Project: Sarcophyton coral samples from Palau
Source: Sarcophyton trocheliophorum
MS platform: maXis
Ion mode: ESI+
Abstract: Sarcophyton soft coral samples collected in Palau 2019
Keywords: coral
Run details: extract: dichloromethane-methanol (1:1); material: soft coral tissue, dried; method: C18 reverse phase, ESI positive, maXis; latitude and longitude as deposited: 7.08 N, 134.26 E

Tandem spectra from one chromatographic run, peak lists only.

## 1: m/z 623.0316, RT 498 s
287.9319	4
289.9295	6
331.9420	9
351.9490	5
393.9622	17
413.9696	12
415.9636	10
455.9814	15
457.9749	4
475.9897	18
477.9854	37
478.9839	4
540.0035	86
541.0072	11
558.0142	27
623.0318	100

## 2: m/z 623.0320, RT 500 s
287.9341	4
289.9288	4
291.9249	4
329.9454	4
331.9427	10
333.9384	4
351.9476	7
353.9465	4
393.9621	21
395.9561	5
413.9691	13
415.9648	14
455.9816	17
457.9775	5
475.9885	20
477.9854	32
478.9828	5
540.0033	92
541.0078	10
558.0133	33
623.0320	100

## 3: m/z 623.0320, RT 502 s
287.9334	4
289.9267	4
331.9422	7
333.9384	4
351.9498	7
353.9445	4
393.9613	14
413.9681	11
415.9655	10
455.9820	15
457.9767	5
475.9880	16
477.9853	28
540.0035	83
541.0028	8
558.0151	25
623.0317	100

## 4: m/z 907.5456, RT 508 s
104.0745	1
184.0541	1
314.2592	1
498.3093	1
651.3024	3
652.3045	1
653.3059	1
659.3635	6
660.3619	1
661.3703	1
745.4977	1
851.5607	1
903.6838	1
904.6130	1
904.6685	1
905.5795	1
905.6848	1
907.5466	100

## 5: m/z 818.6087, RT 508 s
85.0645	4
86.0600	5
146.9543	25
184.0500	44
185.0533	3
613.5554	16
614.5580	5
635.5397	27
636.5390	12
637.5455	7
759.5344	100
760.5394	50
761.5367	12
816.6030	4
818.6081	67

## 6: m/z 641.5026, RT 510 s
95.0514	11
109.0685	8
123.0862	10
260.2199	34
261.2249	8
262.2364	19
280.2483	10
325.2029	8
334.2987	20
335.3004	9
338.1745	43
339.1794	18
355.1789	11
498.4645	66
499.4649	28
500.4787	33
502.4959	18
516.4745	100
517.4780	38
518.4877	28
520.5077	15
639.4056	20

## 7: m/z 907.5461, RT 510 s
104.0739	14
184.0504	14
207.9797	4
283.0068	5
311.2466	9
313.2615	5
390.0249	7
423.2173	4
538.5228	6
539.5242	9
651.2935	5
652.2977	4
659.3721	4
767.4799	18
768.4789	8
851.5481	10
852.5604	4
904.5969	5
904.7147	4
904.7634	5
905.5867	5
907.5466	100

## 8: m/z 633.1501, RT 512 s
133.0713	4
171.0919	4
175.0902	4
177.0660	7
203.1583	4
313.1640	5
315.1812	4
321.1697	54
322.1732	12
331.1764	5
337.1651	20
338.1694	5
339.1834	7
356.0612	5
357.0595	6
487.4632	4
504.4684	4
505.4742	7
630.4541	7
631.4173	6
631.4504	6
633.1489	100

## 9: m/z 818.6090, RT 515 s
85.0650	3
86.0614	7
146.9547	27
184.0504	17
613.5569	16
614.5604	9
635.5364	33
636.5409	15
637.5438	4
759.5345	100
760.5363	57
761.5453	16
818.6082	76

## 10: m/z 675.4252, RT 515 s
161.0690	10
232.1256	19
262.2363	9
264.2523	11
339.1829	11
340.1879	22
341.1967	20
343.1757	10
355.1763	84
356.1812	31
371.1705	12
449.2653	31
450.2656	9
529.5148	18
530.5207	11
547.5255	17
548.5332	15
611.4263	15
612.4316	14
672.4550	100
673.4577	39
675.4342	28

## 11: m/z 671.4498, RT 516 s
262.2364	3
263.2411	1
308.2842	1
337.1653	1
339.1779	1
353.1937	1
355.1783	19
356.1825	4
373.1897	3
374.1923	1
415.2037	7
416.2029	2
528.5096	5
529.5160	1
546.5234	4
547.5210	1
548.5361	1
611.4278	12
612.4308	5
613.4343	1
669.4454	1
671.4507	100

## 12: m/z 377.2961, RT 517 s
95.0497	5
109.0328	7
117.0401	3
123.0504	21
135.0513	5
177.1439	3
179.1202	100
180.1222	9
181.1273	3
321.2323	14
322.2337	3
359.2871	3
375.2102	4
377.2953	33

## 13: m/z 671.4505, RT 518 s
185.1089	1
262.2363	4
289.1631	1
339.1817	1
341.2000	1
355.1777	27
356.1815	5
373.1880	3
415.2017	7
416.2075	1
528.5129	5
529.5165	2
530.5257	2
546.5216	6
547.5210	2
548.5363	3
611.4272	14
612.4337	6
613.4332	2
668.5776	2
669.4302	2
671.4500	100

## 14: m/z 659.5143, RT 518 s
126.0024	3
262.2372	67
263.2393	14
274.2396	4
278.2340	5
292.2495	5
296.2450	17
339.1817	4
350.2975	4
355.1766	18
356.1848	4
486.4612	6
498.4645	6
516.4745	76
517.4777	31
518.4832	8
534.4857	100
535.4882	37
536.4881	7
656.4150	5
656.5735	4
657.4244	10

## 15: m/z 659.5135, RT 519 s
126.0023	5
245.2097	6
262.2364	77
263.2396	17
274.2391	6
278.2343	5
292.2503	7
296.2452	20
297.2475	5
350.2947	7
355.1774	6
486.4634	12
498.4612	9
516.4748	96
517.4774	35
518.4828	5
534.4849	100
535.4890	37
536.4910	6
641.5046	4
656.4051	3
657.4223	7

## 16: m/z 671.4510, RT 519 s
262.2357	4
263.2416	1
308.2822	1
325.2010	1
355.1782	21
356.1846	4
357.1904	2
373.1917	2
415.2042	4
416.2045	2
528.5133	5
529.5120	2
530.5255	2
546.5229	6
547.5211	3
548.5364	3
611.4290	16
612.4299	7
613.4344	1
668.5879	2
669.4391	2
671.4505	100

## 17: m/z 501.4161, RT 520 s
93.0361	1
97.0670	1
104.9343	1
105.0383	6
114.0583	1
121.0352	1
165.0661	4
175.0521	1
177.0281	1
205.1044	1
397.3490	2
398.3530	1
444.3502	1
469.3631	1
472.4079	1
485.3278	3
498.4000	1
499.3355	2
499.3766	2
501.4166	100

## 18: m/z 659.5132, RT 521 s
126.0017	6
262.2369	74
263.2398	14
274.2370	4
278.2326	4
292.2483	6
296.2446	19
297.2495	4
350.2961	6
355.1783	12
356.1825	5
369.1954	3
486.4620	11
498.4664	5
516.4742	83
517.4771	30
518.4807	7
534.4846	100
535.4885	35
536.4918	6
641.5012	3
657.4345	21

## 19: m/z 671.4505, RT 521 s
262.2355	5
308.2813	2
325.2014	2
339.1864	2
355.1768	21
356.1824	5
373.1888	4
415.2007	9
416.2080	2
528.5116	8
529.5164	3
530.5264	3
546.5231	9
547.5248	3
548.5398	3
611.4276	15
612.4319	8
627.3928	2
668.5757	2
669.4357	2
669.5888	2
671.4493	100

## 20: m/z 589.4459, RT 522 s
105.0376	9
133.0722	16
137.0663	9
145.0754	13
147.0534	10
171.0914	17
185.0770	11
185.1084	12
195.0950	12
197.0761	22
213.1064	35
231.1205	17
279.1656	12
280.2507	12
293.1952	9
297.1699	28
315.1814	43
333.1921	21
337.1643	16
587.4240	32
587.5458	100
589.4496	22

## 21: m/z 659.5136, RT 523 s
245.2087	6
262.2367	72
263.2389	14
292.2505	5
296.2454	16
325.2033	5
350.2937	8
355.1763	6
357.1923	5
369.1942	17
370.1989	5
429.2192	6
486.4613	8
498.4632	8
516.4747	86
517.4775	32
518.4836	6
534.4855	100
535.4889	39
536.4900	6
597.4135	6
657.4339	86

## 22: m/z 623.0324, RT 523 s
84.9930	5
289.9286	4
297.1924	7
309.2063	21
310.2089	4
331.9427	9
337.1674	10
351.9491	7
393.9629	19
413.9710	13
415.9651	10
455.9818	16
457.9764	4
475.9880	21
477.9851	36
540.0042	81
541.0079	10
558.0142	31
623.0323	100

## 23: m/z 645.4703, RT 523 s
262.2362	30
264.2515	19
280.2488	14
327.2174	6
328.2518	7
339.1807	8
389.2212	24
500.4785	42
501.4821	13
502.4925	21
503.4944	9
518.4917	41
519.4944	16
520.5037	24
521.5057	8
522.5223	21
642.4296	6
642.4631	7
642.5271	16
643.4344	50
643.5370	9
645.4702	100

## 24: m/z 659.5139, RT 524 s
126.0019	7
245.2085	5
262.2377	72
263.2401	15
274.2380	4
278.2319	4
292.2501	6
296.2442	16
297.2470	5
339.1808	4
350.2929	5
369.1968	6
486.4612	9
498.4637	7
516.4747	87
517.4779	34
518.4800	5
534.4857	100
535.4881	35
536.4918	7
656.5731	5
657.4334	39

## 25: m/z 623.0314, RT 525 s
84.9926	4
289.9281	5
290.9135	4
297.1924	7
329.9487	4
331.9431	6
337.1670	15
338.1683	4
351.9493	6
393.9620	17
413.9703	8
415.9657	10
455.9833	16
457.9808	4
475.9890	18
477.9852	29
540.0043	80
541.0071	9
558.0156	31
623.0316	100

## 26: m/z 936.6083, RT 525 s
184.0527	4
283.0075	2
324.9902	6
325.9903	2
337.1707	2
519.4908	2
566.5504	3
567.5494	2
661.2212	2
679.5746	3
680.5727	2
681.5934	3
759.5334	3
765.5110	2
798.5451	2
818.5906	3
819.6151	2
879.6023	2
933.6308	3
933.8018	2
934.5682	2
936.6093	100

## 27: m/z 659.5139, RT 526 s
245.2095	7
262.2366	74
263.2402	15
274.2383	4
278.2316	5
292.2492	7
296.2441	16
325.2011	7
339.1847	5
350.2943	4
355.1761	5
369.1923	5
486.4661	9
498.4621	7
516.4737	88
517.4799	31
518.4793	7
534.4852	100
535.4885	35
536.4922	8
656.5753	5
657.4355	22

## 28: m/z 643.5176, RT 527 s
95.0516	7
262.2365	68
263.2379	15
264.2541	15
280.2485	28
327.1456	19
341.1959	8
370.2624	10
387.1714	21
500.4787	92
501.4811	39
502.4904	26
516.4724	9
518.4901	100
519.4924	36
520.5051	28
521.5067	9
522.5195	10
640.5133	15
641.4210	25
641.5273	11
643.5186	20

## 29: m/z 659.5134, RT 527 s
245.2096	6
262.2370	76
263.2401	18
274.2402	4
278.2330	6
292.2507	6
296.2458	16
297.2445	6
339.1815	6
341.1964	5
350.2947	7
355.1795	5
486.4630	9
498.4621	7
516.4750	74
517.4767	34
518.4850	7
534.4857	100
535.4896	34
536.4920	7
656.5816	5
657.4302	12

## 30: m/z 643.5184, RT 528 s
262.2364	62
263.2381	9
264.2509	17
280.2489	28
281.2549	7
325.2004	7
327.1445	22
370.2657	12
387.1685	33
500.4788	90
501.4832	38
502.4920	24
518.4904	100
519.4942	32
520.5018	28
521.5086	7
522.5183	11
625.5065	8
640.5228	11
641.4210	19
641.5170	9
643.5154	23

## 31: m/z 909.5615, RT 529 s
104.0737	1
184.0525	1
207.9787	1
313.2635	1
653.3123	3
654.3168	1
659.3632	6
660.3690	3
747.4963	1
748.5182	1
851.5627	1
906.7827	1
907.6508	1
909.5607	100

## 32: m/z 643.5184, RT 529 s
262.2374	52
263.2415	13
264.2504	11
280.2483	24
327.1436	6
334.2986	7
339.1806	7
341.1955	10
357.1912	8
370.2663	8
387.1705	14
500.4793	100
501.4818	34
502.4915	15
518.4895	95
519.4940	38
520.5045	21
522.5225	8
640.5125	6
641.4246	11
641.5174	7
643.5181	20

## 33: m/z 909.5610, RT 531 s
104.0732	1
132.0712	1
184.0512	1
207.9791	1
283.0017	1
313.2607	1
497.3062	1
653.3124	2
654.3124	1
659.3626	7
660.3663	3
661.3675	1
747.5092	1
748.5090	1
851.5675	1
906.7862	1
909.5598	100

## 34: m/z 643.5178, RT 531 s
119.0548	4
245.2106	4
262.2375	68
263.2402	13
264.2510	8
280.2494	27
281.2516	5
325.2018	3
334.2997	5
339.1821	4
370.2638	6
500.4793	100
501.4824	35
502.4925	15
516.4711	4
518.4897	96
519.4924	40
520.5030	15
521.5099	4
522.5218	8
641.4213	9
643.5123	13

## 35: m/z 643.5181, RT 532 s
109.0690	3
119.0550	4
245.2096	3
256.2455	5
262.2367	72
263.2404	14
264.2514	5
280.2487	27
281.2523	5
334.2988	5
500.4787	98
501.4821	36
502.4899	12
518.4898	100
519.4933	37
520.4982	11
625.5082	5
643.5134	5

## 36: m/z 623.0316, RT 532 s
289.9311	5
291.9251	4
331.9420	8
351.9506	5
393.9623	18
413.9704	10
415.9654	11
455.9825	11
457.9778	4
475.9885	15
477.9851	33
540.0027	76
541.0060	11
558.0151	24
623.0314	100

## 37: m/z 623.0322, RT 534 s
262.2348	6
331.9436	6
351.9498	7
353.9449	4
373.9535	4
393.9630	18
413.9688	13
415.9637	9
455.9821	16
457.9758	4
475.9898	16
477.9839	29
500.4799	4
540.0036	76
541.0057	8
558.0156	25
623.0320	100

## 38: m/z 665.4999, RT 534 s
129.9740	17
147.9868	74
148.9891	3
300.2780	4
327.2163	5
329.1006	16
357.0995	7
389.1256	7
500.4762	4
538.5154	14
539.5182	4
540.4726	84
541.4758	38
542.4799	7
558.4832	95
559.4886	36
560.4904	8
662.4486	4
663.4520	3
665.5015	100

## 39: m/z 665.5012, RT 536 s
129.9736	14
147.9868	88
148.9893	4
300.2755	4
311.0940	3
327.2191	3
329.1024	9
330.1045	3
357.0979	9
389.1281	6
500.4742	3
538.5156	9
539.5155	6
540.4729	89
541.4765	37
542.4787	6
558.4836	85
559.4867	35
560.4891	6
663.4636	4
665.5000	100

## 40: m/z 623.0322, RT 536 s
207.1528	4
262.2366	16
280.2500	6
289.9279	4
331.9432	8
351.9482	6
353.9437	4
393.9618	16
413.9717	8
415.9654	11
455.9815	14
457.9767	5
475.9891	14
477.9847	28
500.4768	4
540.0034	80
541.0073	8
558.0143	29
623.0319	100

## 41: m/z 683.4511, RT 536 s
84.9916	9
107.0541	6
133.0735	5
147.0900	6
169.9717	15
203.0852	5
260.2210	10
301.2000	6
339.2414	6
355.0808	6
369.1967	37
370.1971	11
403.1039	8
429.2151	13
574.4763	6
625.4439	32
626.4502	18
665.4456	6
680.5865	18
681.4952	9
681.5930	11
683.4495	100

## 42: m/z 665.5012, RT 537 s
129.9743	16
147.9866	81
538.5146	10
539.5234	5
540.4721	90
541.4758	35
542.4819	6
558.4839	89
559.4871	38
560.4915	7
665.5004	100

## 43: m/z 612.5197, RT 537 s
84.9926	16
95.0517	2
97.0676	2
109.0695	1
111.0857	1
121.0704	1
144.0751	3
151.1214	1
177.1405	5
193.1370	2
195.1514	7
196.1552	2
239.2191	3
257.2314	3
295.1762	5
297.1928	21
298.1962	5
310.2057	2
356.2688	2
609.4102	1
610.5037	11
612.5195	100

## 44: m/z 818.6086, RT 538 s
86.0609	8
104.0749	9
132.0732	4
146.9547	24
184.0510	26
613.5562	14
614.5609	9
633.5182	5
635.5392	29
636.5431	11
637.5428	4
687.4821	3
757.5146	14
758.5242	8
759.5333	100
760.5367	51
761.5383	11
798.5927	15
799.5939	8
816.6024	55
818.6085	68

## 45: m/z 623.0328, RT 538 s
84.9929	6
95.0519	4
109.0694	4
165.1392	6
207.1533	7
262.2373	15
289.9297	5
331.9413	9
351.9511	6
393.9630	19
413.9695	9
415.9653	10
455.9826	15
457.9750	6
475.9890	16
477.9847	29
500.4778	4
540.0031	79
541.0068	10
558.0150	27
559.0178	4
623.0319	100

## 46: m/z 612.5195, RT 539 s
83.0493	1
84.9926	16
95.0513	2
97.0680	1
109.0697	1
111.0862	1
121.0702	1
135.0888	1
144.0740	4
171.0421	1
177.1404	5
195.1524	7
196.1564	1
239.2183	4
257.2321	4
275.2439	1
295.1764	2
297.1928	24
298.1968	4
356.2692	2
610.5020	5
612.5198	100

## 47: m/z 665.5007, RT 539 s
129.9740	16
147.9866	88
148.9895	4
500.4791	3
518.4932	3
538.5151	11
539.5234	5
540.4724	87
541.4755	36
542.4778	7
558.4844	98
559.4872	35
560.4916	7
665.4998	100

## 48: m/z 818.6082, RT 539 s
85.0655	4
86.0613	8
104.0736	7
132.0727	5
146.9553	32
184.0507	26
613.5547	15
614.5574	8
633.5183	7
635.5384	33
636.5402	15
637.5468	4
687.4795	4
757.5200	17
758.5221	8
759.5330	100
760.5367	54
761.5424	10
798.5930	15
799.5988	8
816.6006	59
818.6080	75

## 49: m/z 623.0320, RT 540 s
84.9924	5
109.0691	4
165.1384	7
189.1416	5
207.1536	12
262.2371	14
289.9297	5
331.9416	9
351.9498	9
393.9624	19
413.9690	13
415.9657	11
455.9814	17
457.9787	6
475.9894	18
477.9839	36
478.9804	4
500.4778	7
540.0035	89
541.0060	9
558.0157	30
623.0316	100

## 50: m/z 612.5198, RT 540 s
83.0489	1
84.9928	19
95.0516	1
97.0671	2
109.0696	2
111.0856	1
121.0718	1
123.0862	1
139.0832	1
144.0750	5
171.0405	1
177.1404	6
195.1526	8
196.1564	1
239.2191	4
257.2311	4
275.2432	1
297.1924	26
298.1955	4
356.2691	2
610.5034	3
612.5188	100

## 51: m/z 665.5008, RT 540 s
129.9739	17
147.9866	98
165.9991	3
300.2757	3
500.4775	3
518.4904	3
538.5175	12
539.5179	4
540.4728	94
541.4760	39
542.4776	6
558.4835	94
559.4873	38
560.4891	8
665.5007	100

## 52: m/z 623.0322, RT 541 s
84.9927	5
109.0696	4
165.1396	6
189.1408	4
207.1536	7
262.2372	12
289.9306	6
331.9414	8
351.9511	6
353.9474	4
393.9630	17
395.9582	4
413.9700	10
415.9646	11
455.9811	16
457.9747	7
475.9898	18
477.9850	30
540.0032	82
541.0070	8
558.0145	27
623.0314	100

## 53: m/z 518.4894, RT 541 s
69.0294	5
79.0166	4
81.0348	3
91.0188	4
93.0359	5
95.0511	11
97.0673	6
119.0540	8
133.0705	4
147.0887	5
149.1058	3
175.1230	4
245.2084	4
262.2371	24
263.2448	6
280.2492	41
281.2548	8
334.2986	7
500.4784	100
501.4831	40
502.4843	7
518.4912	49

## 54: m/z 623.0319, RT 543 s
84.9931	4
165.1389	8
207.1531	9
262.2368	12
289.9299	4
309.1951	4
331.9436	7
351.9509	5
353.9448	4
393.9624	13
413.9713	11
415.9653	8
455.9807	13
457.9764	5
475.9881	16
477.9838	30
500.4794	4
540.0037	76
541.0068	9
558.0151	24
623.0320	100

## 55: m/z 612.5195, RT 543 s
84.9926	19
95.0513	2
97.0671	2
111.0849	1
125.0664	1
135.0888	1
144.0743	4
153.1381	1
171.0410	1
177.1398	6
178.1437	1
195.1524	8
196.1559	1
239.2193	3
257.2317	4
275.2417	1
297.1925	25
298.1963	5
355.1771	1
356.2679	2
610.5045	1
612.5193	100

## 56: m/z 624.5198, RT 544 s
477.9838	4
540.0033	11
558.0144	4
622.0284	100
624.5192	14

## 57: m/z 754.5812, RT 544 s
85.0660	4
109.0693	4
138.0038	17
184.0500	14
203.1589	4
237.0821	100
238.0831	9
269.2125	4
294.3015	4
307.2853	6
330.2664	4
361.2646	23
362.2677	7
392.2801	6
500.4806	11
518.4919	14
519.4938	7
613.5530	42
614.5582	24
615.5643	4
687.4829	22
688.4850	7

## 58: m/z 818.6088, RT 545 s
86.0610	9
104.0744	12
132.0737	5
146.9553	36
184.0508	25
613.5564	12
614.5582	7
633.5237	4
635.5374	28
636.5426	15
637.5514	4
757.5186	15
758.5250	8
759.5332	100
760.5366	50
761.5410	13
798.5898	12
799.5994	5
816.6018	50
818.6078	74

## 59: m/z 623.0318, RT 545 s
165.1397	8
189.1410	4
207.1530	7
262.2361	8
289.9290	5
290.9128	4
331.9430	8
351.9487	5
393.9612	17
413.9684	11
415.9656	10
455.9819	13
457.9743	4
475.9885	17
477.9848	29
478.9804	4
540.0035	75
541.0068	10
558.0141	26
623.0313	100

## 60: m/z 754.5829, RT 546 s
138.0029	12
184.0498	11
203.1587	4
237.0821	100
238.0848	12
307.2870	4
330.2674	5
349.1882	4
361.2643	20
362.2673	7
392.2850	3
500.4819	7
501.4809	5
518.4888	15
519.4912	6
613.5551	35
614.5588	18
615.5678	3
687.4818	12
688.4904	6
752.5942	4
